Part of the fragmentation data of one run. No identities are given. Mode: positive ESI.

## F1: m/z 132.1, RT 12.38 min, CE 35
Top (above 60% of base peak): 86.1

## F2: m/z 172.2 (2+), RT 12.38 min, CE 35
Low (below 5%): 256.1 | Mid (5-25%): 273.3 272.3 255.2 164.7 142.9 | Top (above 60% of base peak): 164.0

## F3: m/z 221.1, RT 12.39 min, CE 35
Low (below 5%): 203.1 | Mid (5-25%): 204.1 | High (25-60%): 176.1 | Top (above 60% of base peak): 175.1

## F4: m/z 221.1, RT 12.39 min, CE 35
Low (below 5%): 204.1 | Mid (5-25%): 205.1 175.3 | Top (above 60% of base peak): 176.1

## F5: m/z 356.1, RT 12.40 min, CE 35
Mid (5-25%): 338.1 177.1 | Top (above 60% of base peak): 194.1

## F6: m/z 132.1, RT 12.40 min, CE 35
Top (above 60% of base peak): 86.1

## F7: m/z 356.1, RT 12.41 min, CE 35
Low (below 5%): 338.3 | Mid (5-25%): 339.1 178.1 177.1 | High (25-60%): 195.1 | Top (above 60% of base peak): 194.1

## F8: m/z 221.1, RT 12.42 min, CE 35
Low (below 5%): 203.1 | Mid (5-25%): 204.1 | High (25-60%): 176.1 | Top (above 60% of base peak): 175.0

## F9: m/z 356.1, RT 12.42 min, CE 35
Mid (5-25%): 338.1 177.1 | Top (above 60% of base peak): 194.1

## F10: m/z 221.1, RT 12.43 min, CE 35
Low (below 5%): 204.1 | Mid (5-25%): 205.1 175.1 | Top (above 60% of base peak): 176.1

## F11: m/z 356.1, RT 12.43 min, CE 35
Mid (5-25%): 339.0 178.1 177.0 | High (25-60%): 195.1 | Top (above 60% of base peak): 194.1

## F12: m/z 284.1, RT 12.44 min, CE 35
Low (below 5%): 265.9 | Mid (5-25%): 265.3 87.0 | High (25-60%): 266.6 | Top (above 60% of base peak): 105.0

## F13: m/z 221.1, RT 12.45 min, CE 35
Low (below 5%): 203.2 | Mid (5-25%): 204.1 | High (25-60%): 176.1 | Top (above 60% of base peak): 175.1

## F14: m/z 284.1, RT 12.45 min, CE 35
Mid (5-25%): 265.8 87.0 | High (25-60%): 266.7 | Top (above 60% of base peak): 105.1

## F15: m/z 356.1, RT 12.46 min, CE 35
Mid (5-25%): 338.1 177.1 | Top (above 60% of base peak): 194.0

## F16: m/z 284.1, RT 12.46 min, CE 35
Mid (5-25%): 266.9 266.2 88.0 87.0 | Top (above 60% of base peak): 267.7 106.0 105.0

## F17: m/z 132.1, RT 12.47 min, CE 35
Top (above 60% of base peak): 86.0

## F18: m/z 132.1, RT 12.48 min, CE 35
Mid (5-25%): 87.1 | Top (above 60% of base peak): 86.1

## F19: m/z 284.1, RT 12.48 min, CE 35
Mid (5-25%): 265.6 87.1 | High (25-60%): 266.6 | Top (above 60% of base peak): 105.0

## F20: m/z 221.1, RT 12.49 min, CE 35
Low (below 5%): 204.2 | Mid (5-25%): 203.2 | Top (above 60% of base peak): 175.1

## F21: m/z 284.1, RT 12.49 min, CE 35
Mid (5-25%): 88.0 87.0 | Top (above 60% of base peak): 267.5 106.0 105.0

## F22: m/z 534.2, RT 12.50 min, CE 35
Mid (5-25%): 515.6 354.0 353.0 266.1 | High (25-60%): 516.3 428.6 370.8 267.0 | Top (above 60% of base peak): 429.8 371.7

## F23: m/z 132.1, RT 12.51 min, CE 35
Mid (5-25%): 87.1 | Top (above 60% of base peak): 86.1

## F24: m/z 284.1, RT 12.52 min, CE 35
Low (below 5%): 265.4 | Mid (5-25%): 266.2 87.1 | High (25-60%): 266.8 | Top (above 60% of base peak): 105.0

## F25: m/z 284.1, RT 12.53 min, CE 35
Low (below 5%): 243.3 239.0 | Mid (5-25%): 266.6 88.1 87.0 | Top (above 60% of base peak): 267.6 106.1 105.0

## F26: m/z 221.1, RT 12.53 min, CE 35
Mid (5-25%): 204.1 203.1 | Top (above 60% of base peak): 175.1

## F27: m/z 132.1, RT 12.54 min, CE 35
Mid (5-25%): 87.1 | Top (above 60% of base peak): 86.1

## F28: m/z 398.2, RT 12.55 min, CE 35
Low (below 5%): 379.9 | Mid (5-25%): 381.1 352.9 | High (25-60%): 133.1 | Top (above 60% of base peak): 132.1

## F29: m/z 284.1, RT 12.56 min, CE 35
Low (below 5%): 275.0 238.1 212.1 137.2 | Mid (5-25%): 265.4 152.1 87.0 | High (25-60%): 266.9 266.2 | Top (above 60% of base peak): 105.0

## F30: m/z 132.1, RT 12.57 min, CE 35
Mid (5-25%): 87.0 | Top (above 60% of base peak): 86.1

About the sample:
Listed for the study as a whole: Physcomitrium patens, blank sample
MS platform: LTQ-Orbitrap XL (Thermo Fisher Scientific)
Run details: organism: Physcomitrium patens; tissue: gametophore; strain: Gransden; treatment: 14C treatment
Title: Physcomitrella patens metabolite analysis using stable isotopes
